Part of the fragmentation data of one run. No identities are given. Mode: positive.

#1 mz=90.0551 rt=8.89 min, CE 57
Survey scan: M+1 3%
mz,intensity
72.081,100
90.055,73

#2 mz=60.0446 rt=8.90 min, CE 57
mz,intensity
60.045,100
60.056,19
60.064,14
60.081,3

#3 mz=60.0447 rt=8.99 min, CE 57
mz,intensity
60.045,100
57.340,1

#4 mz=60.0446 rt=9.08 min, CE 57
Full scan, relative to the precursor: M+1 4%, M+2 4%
mz,intensity
60.045,100
60.056,20
60.081,2

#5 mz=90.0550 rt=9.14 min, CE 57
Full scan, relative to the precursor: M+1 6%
mz,intensity
90.055,100
72.081,65

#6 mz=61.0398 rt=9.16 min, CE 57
mz,intensity
61.040,100
56.994,2

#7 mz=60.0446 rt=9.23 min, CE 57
mz,intensity
60.045,100
51.967,1
52.738,1

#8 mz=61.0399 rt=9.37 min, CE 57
mz,intensity
61.040,100
51.865,3
57.961,2

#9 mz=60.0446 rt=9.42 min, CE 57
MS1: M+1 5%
mz,intensity
60.045,100
55.662,1
54.744,1

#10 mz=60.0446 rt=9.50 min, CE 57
mz,intensity
60.045,100
55.450,1

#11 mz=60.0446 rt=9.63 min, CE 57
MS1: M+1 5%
mz,intensity
60.045,100
56.641,1

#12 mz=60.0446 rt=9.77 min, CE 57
mz,intensity
60.045,100
50.231,1

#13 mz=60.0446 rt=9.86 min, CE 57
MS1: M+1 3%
mz,intensity
60.045,100
60.056,19
60.081,5

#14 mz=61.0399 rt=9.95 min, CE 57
mz,intensity
61.040,100
53.069,2

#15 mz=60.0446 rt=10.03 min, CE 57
mz,intensity
60.045,100
60.056,15
60.081,4

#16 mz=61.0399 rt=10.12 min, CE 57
mz,intensity
61.040,100
52.630,2

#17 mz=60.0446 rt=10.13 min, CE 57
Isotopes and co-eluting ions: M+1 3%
mz,intensity
60.045,100
60.056,17
60.081,6

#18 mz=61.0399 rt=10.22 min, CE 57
mz,intensity
61.040,100
54.894,2

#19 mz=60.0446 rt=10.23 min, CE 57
mz,intensity
60.045,100
60.056,14
60.081,5

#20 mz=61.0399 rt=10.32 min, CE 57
mz,intensity
61.040,100
54.518,2

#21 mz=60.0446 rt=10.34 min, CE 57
mz,intensity
60.045,100
56.765,1

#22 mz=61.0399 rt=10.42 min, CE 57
mz,intensity
61.040,100

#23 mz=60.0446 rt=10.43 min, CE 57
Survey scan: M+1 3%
mz,intensity
60.045,100
60.056,14
60.081,5

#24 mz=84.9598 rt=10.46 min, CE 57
mz,intensity
56.965,100
84.960,84
71.952,71
83.019,2
68.049,2

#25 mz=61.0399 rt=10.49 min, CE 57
mz,intensity
61.040,100

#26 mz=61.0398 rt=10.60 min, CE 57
mz,intensity
61.040,100
56.965,2
58.994,2
55.082,2

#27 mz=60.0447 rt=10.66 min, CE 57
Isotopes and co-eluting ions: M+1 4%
mz,intensity
60.045,100
57.937,1

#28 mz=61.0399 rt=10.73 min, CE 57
mz,intensity
61.040,100
56.965,2
55.266,2
53.696,1

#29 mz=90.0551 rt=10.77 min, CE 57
mz,intensity
72.081,100
90.055,47

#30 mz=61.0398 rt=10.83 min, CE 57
mz,intensity
61.040,100
55.881,1
53.406,1

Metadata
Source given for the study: Eggerthella lenta
Acquired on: Thermo Q Exactive HF hybrid Orbitrap
Run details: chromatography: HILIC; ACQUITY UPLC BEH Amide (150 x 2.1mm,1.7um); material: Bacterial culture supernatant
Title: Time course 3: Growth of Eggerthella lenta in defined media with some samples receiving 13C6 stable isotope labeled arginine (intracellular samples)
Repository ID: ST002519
